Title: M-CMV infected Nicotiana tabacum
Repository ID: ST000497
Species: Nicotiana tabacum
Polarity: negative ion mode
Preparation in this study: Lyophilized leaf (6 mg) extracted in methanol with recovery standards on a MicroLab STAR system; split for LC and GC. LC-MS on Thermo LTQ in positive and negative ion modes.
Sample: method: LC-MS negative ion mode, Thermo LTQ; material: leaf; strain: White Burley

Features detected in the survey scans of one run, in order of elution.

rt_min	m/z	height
4.67	410.8	4.4e2
4.67	648.8	4.3e2
4.67	754.2	4.3e2
4.67	689.3	4.2e2
4.68	272.8	1.3e3
4.68	217.2	1.2e3
4.68	247.1	1.0e3
4.68	555.2	8.9e2
4.68	563.3	7.2e2
4.68	556.3	6.1e2
4.68	332.6	5.1e2
4.68	351.3	5.0e2
4.68	268.2	4.7e2
4.68	596.5	4.5e2
4.68	715.5	4.2e2
4.69	254.5	2.1e3
4.69	510.2	1.2e3
4.69	368.0	7.2e2
4.69	649.5	5.7e2
4.69	643.4	5.2e2
4.69	412.7	5.1e2
4.69	537.4	4.5e2
4.69	528.5	4.4e2
4.69	209.1	1.2e3
4.69	454.4	5.9e2
4.69	509.3	5.3e2
4.69	463.0	5.1e2
4.69	590.9	4.9e2
4.69	258.3	4.9e2
4.69	238.3	4.8e2
4.69	500.6	4.3e2
4.69	664.4	4.1e2
4.69	498.2	4.1e2
4.70	459.1	8.1e2
4.70	369.0	5.9e2
4.70	424.6	5.7e2
4.70	322.4	5.2e2
4.70	364.1	4.6e2
4.70	625.2	4.1e2
4.71	264.9	1.3e3
4.71	440.8	9.1e2
4.71	565.4	6.4e2
4.71	357.4	5.8e2
4.71	682.5	5.6e2
4.71	476.4	5.3e2
4.71	455.2	4.9e2
4.71	582.8	4.9e2
4.71	576.4	4.7e2
4.71	286.3	4.6e2
4.71	601.5	4.1e2
4.72	432.6	6.3e2
4.72	591.2	6.1e2
4.72	287.2	5.3e2
4.72	526.0	4.6e2
4.72	503.7	4.2e2
4.73	715.0	2.3e3
4.73	547.3	1.7e3
4.73	523.3	1.3e3
4.73	371.1	1.1e3
4.73	400.3	8.8e2
4.73	683.5	8.5e2
4.73	491.4	6.3e2
4.73	478.7	6.1e2
4.73	344.6	5.7e2
4.73	439.0	5.5e2
4.73	597.5	5.5e2
4.73	536.2	4.3e2
4.74	329.2	2.2e3
4.74	586.3	1.4e3
4.74	549.5	7.4e2
4.74	460.3	5.4e2
4.74	705.3	5.3e2
4.74	604.6	5.0e2
4.74	759.3	4.3e2
4.74	776.4	4.2e2
4.74	270.3	2.4e3
4.74	395.3	1.3e3
4.74	398.9	1.3e3
4.74	440.3	1.2e3
4.74	714.3	1.1e3
4.74	261.3	1.1e3
4.74	504.6	1.0e3
4.74	479.2	9.2e2
4.74	356.2	8.9e2
4.74	631.3	8.1e2
4.74	602.6	6.8e2
4.74	441.7	6.2e2
4.74	461.0	6.2e2
4.74	480.2	6.1e2
4.74	671.3	6.0e2
4.74	629.5	5.8e2
4.74	748.0	5.7e2
4.74	719.9	5.6e2
4.74	456.9	5.5e2
4.74	639.0	5.0e2
4.74	435.4	5.0e2
4.74	663.0	5.0e2
4.74	906.7	4.8e2
4.74	527.1	4.6e2
4.74	780.7	4.6e2
4.74	643.1	4.5e2
4.74	737.2	4.3e2
4.74	448.9	4.3e2
4.74	733.0	4.2e2
4.74	627.6	4.1e2
4.74	470.8	4.1e2
4.75	568.9	2.2e3
4.75	317.8	9.0e2
4.75	421.2	6.9e2
4.75	567.2	6.9e2
4.75	673.4	6.6e2
4.75	505.1	6.1e2
4.75	632.1	6.0e2
4.75	598.8	5.7e2
4.75	502.5	5.2e2
4.75	702.4	5.2e2
4.75	503.4	4.9e2
4.75	670.7	4.9e2
4.75	592.5	4.7e2
4.75	684.4	4.6e2
4.75	354.2	4.1e2
4.76	388.4	1.2e3
4.76	326.5	6.3e2
4.76	389.4	5.4e2
4.76	390.3	5.0e2
4.76	463.3	4.8e2
4.76	619.3	4.2e2
4.76	679.3	4.2e2
4.76	520.4	4.1e2
4.77	343.3	9.9e2
4.77	282.6	9.8e2
4.77	406.9	6.4e2
4.77	441.1	5.8e2
4.77	646.7	5.4e2
4.77	608.7	5.3e2
4.77	556.8	4.3e2
4.77	414.2	4.3e2
4.78	649.2	7.4e2
4.78	460.9	6.3e2
4.78	458.5	5.5e2
4.78	656.6	4.8e2
4.78	367.4	4.7e2
4.78	624.1	4.3e2
4.78	698.2	4.1e2
4.78	394.2	7.7e2
4.78	500.6	5.3e2
4.78	593.3	4.5e2
4.78	485.3	4.4e2
4.79	228.9	3.2e3
4.79	667.5	5.4e2
4.79	494.8	4.7e2
4.79	562.4	4.4e2
4.79	626.8	4.4e2
4.79	800.6	4.3e2
4.79	625.8	4.2e2
4.80	264.4	1.9e3
4.80	549.1	5.6e2
4.80	426.8	4.3e2
4.81	674.3	6.5e2
4.81	790.6	6.3e2
4.81	350.5	5.4e2
4.82	88.1	2.0e3
4.82	371.0	1.8e3
4.82	442.3	6.7e2
4.82	628.7	5.2e2
4.82	717.2	4.4e2
4.82	612.3	4.2e2
4.82	580.5	4.2e2
4.83	508.1	3.2e3
4.83	510.1	2.2e3
4.83	935.3	1.3e3
4.83	372.3	1.2e3
4.83	286.8	9.9e2
4.83	387.0	7.9e2
4.83	384.6	6.3e2
4.83	666.8	4.6e2
4.83	469.3	4.4e2
4.83	447.3	2.2e3
4.83	410.2	1.2e3
4.83	402.0	7.5e2
4.83	418.6	6.9e2
4.83	689.2	6.7e2
4.83	434.8	5.8e2
4.83	474.4	5.5e2
4.83	470.0	5.5e2
4.83	370.1	4.9e2
4.83	316.2	4.5e2
4.83	650.8	4.3e2
4.83	603.7	4.2e2
4.84	564.6	6.2e2
4.84	419.0	6.0e2
4.84	571.1	5.5e2
4.84	409.5	5.0e2
4.84	475.2	4.9e2
4.84	516.2	4.5e2
4.84	678.4	4.1e2
4.85	291.2	1.2e3
4.85	522.6	8.5e2
4.85	381.3	7.8e2
4.85	465.3	6.8e2
4.85	680.6	6.3e2
4.85	412.3	6.2e2
4.85	349.2	5.8e2
4.85	667.7	4.8e2
4.85	429.1	4.7e2
4.85	672.4	4.5e2
4.85	706.9	4.2e2
4.85	439.8	4.1e2
4.86	375.0	1.0e3
4.86	352.4	8.8e2
4.86	287.1	8.6e2
4.86	342.9	7.8e2
4.86	501.5	5.3e2
4.87	551.2	6.4e2
4.87	631.0	6.3e2
4.87	499.3	6.2e2
4.87	517.2	6.1e2
4.87	497.1	5.9e2
4.87	620.7	5.9e2
4.87	498.1	5.4e2
4.87	687.5	4.7e2
4.88	521.4	3.2e3
4.88	887.3	9.5e2
4.88	619.5	8.0e2
4.88	550.1	6.2e2
4.88	660.7	5.7e2
4.88	573.2	4.6e2
4.88	483.0	3.2e3
4.88	425.1	1.7e3
4.88	505.4	1.1e3
4.88	482.5	7.6e2
4.88	890.5	6.2e2
4.88	474.6	5.1e2
4.88	675.5	4.9e2
4.88	445.4	4.8e2
4.88	793.7	4.4e2
4.88	306.2	4.4e2
4.88	515.1	4.4e2
4.89	197.1	3.1e3
4.89	380.0	2.6e3
4.89	382.1	2.0e3
4.89	433.3	1.4e3
4.89	424.4	7.1e2
4.89	602.7	5.8e2
4.89	392.0	5.4e2
4.89	694.8	5.2e2
4.89	322.6	4.8e2
4.89	641.2	4.6e2
4.89	611.2	4.5e2
4.89	772.9	4.1e2
4.90	491.2	1.5e3
4.90	423.3	1.3e3
4.90	428.8	6.3e2
4.90	404.3	5.8e2
4.90	520.3	4.9e2
4.90	685.4	4.2e2
4.91	609.4	6.5e2
4.91	502.6	6.0e2
4.91	697.4	5.4e2
4.91	439.1	4.5e2
4.91	480.4	4.3e2
4.92	546.7	7.3e2
4.92	716.0	6.8e2
4.92	876.5	6.2e2
4.92	816.5	5.8e2
4.92	872.6	5.5e2
4.92	494.6	5.1e2
4.92	835.3	5.0e2
4.92	710.3	5.0e2
4.92	713.4	4.8e2
4.92	772.0	4.3e2
4.92	405.1	4.2e2
4.92	344.5	1.9e3
4.92	393.2	1.7e3
4.92	759.4	1.5e3
4.92	485.0	9.4e2
4.92	392.5	8.9e2
4.92	417.0	6.4e2
4.92	587.7	5.4e2
4.92	562.2	4.8e2
4.92	604.5	4.8e2
4.92	575.0	4.4e2
4.92	416.1	4.3e2
4.93	440.8	3.8e3
4.93	343.6	1.3e3
4.93	503.4	1.2e3
4.93	626.8	8.8e2
4.93	373.3	8.7e2
4.93	286.8	8.7e2
4.93	391.1	8.7e2
4.93	708.6	7.3e2
4.93	675.2	6.6e2
4.93	342.6	6.5e2
4.93	364.5	5.9e2
4.93	350.1	5.7e2
4.93	659.5	4.8e2
4.93	690.5	4.7e2
4.93	638.7	4.5e2
4.93	606.5	4.4e2
4.93	649.2	4.2e2
4.93	807.9	4.1e2
4.93	693.8	4.1e2
4.94	263.2	2.4e3
4.94	714.8	1.4e3
4.94	629.2	7.9e2
4.94	420.3	6.3e2
4.94	406.2	4.8e2
4.94	653.2	4.8e2
4.94	500.7	4.3e2
4.94	565.4	4.2e2
4.94	786.8	4.2e2
4.95	291.3	2.3e3
4.95	435.3	1.9e3
4.95	357.1	1.9e3
4.95	538.9	6.3e2
4.95	543.2	5.7e2
4.95	729.4	5.7e2
4.95	540.9	4.8e2
4.95	658.4	4.8e2
4.95	453.0	4.5e2
4.96	667.4	1.6e3
4.96	463.3	7.0e2
4.96	456.3	6.0e2
4.96	455.1	6.0e2
4.96	396.5	5.9e2
4.96	583.2	5.6e2
4.96	434.2	5.4e2
4.96	669.4	5.0e2
4.96	368.1	4.9e2
4.96	581.2	4.8e2
4.96	750.8	4.7e2
4.96	616.6	4.2e2
4.97	523.3	1.7e3
4.97	349.4	7.8e2
4.97	569.4	6.6e2
4.97	525.2	6.1e2
4.97	906.0	5.9e2
4.97	386.6	5.5e2
4.97	841.6	4.8e2
4.97	296.2	4.5e2
4.97	754.3	4.1e2
4.97	236.2	1.9e3
4.97	334.3	1.2e3
4.97	591.4	9.1e2
4.97	378.5	9.0e2
4.97	557.3	8.0e2
4.97	498.4	7.7e2
4.97	422.2	6.8e2
4.97	718.8	6.5e2
4.97	418.7	5.9e2
4.97	938.6	5.9e2
4.97	657.5	5.7e2
4.97	691.6	5.4e2
4.97	831.1	5.1e2
4.97	755.3	4.9e2
4.97	843.1	4.8e2
4.97	487.0	4.6e2
4.97	671.5	4.6e2
4.97	656.3	4.5e2
4.97	488.0	4.2e2
4.97	584.5	4.1e2
4.98	356.5	2.4e3
4.98	376.4	1.7e3
4.98	403.2	1.2e3
4.98	936.4	1.1e3
4.98	563.4	8.4e2
4.98	304.7	7.7e2
4.98	677.6	7.6e2
4.98	467.4	6.3e2
4.98	652.2	5.8e2
4.98	591.0	5.2e2
4.98	621.5	4.7e2
4.98	858.7	4.4e2
4.98	234.3	4.3e2
4.99	238.4	1.3e3
4.99	357.5	1.2e3
4.99	640.6	7.8e2
4.99	646.5	7.1e2
4.99	607.1	6.8e2
4.99	895.2	6.3e2
4.99	586.4	6.0e2
4.99	628.5	6.0e2
4.99	372.0	5.9e2
4.99	712.9	5.6e2
4.99	424.5	5.4e2
4.99	631.6	5.0e2
4.99	791.4	4.5e2
5.00	144.2	2.0e3
5.00	699.2	1.6e3
5.00	170.2	1.2e3
5.00	410.2	1.0e3
5.00	961.3	7.4e2
5.00	412.4	5.8e2
5.00	777.5	4.3e2
5.00	362.5	8.9e2
5.00	408.5	7.2e2
5.00	684.9	6.9e2
5.00	688.4	5.1e2
5.00	322.4	4.7e2
5.00	246.1	4.5e2
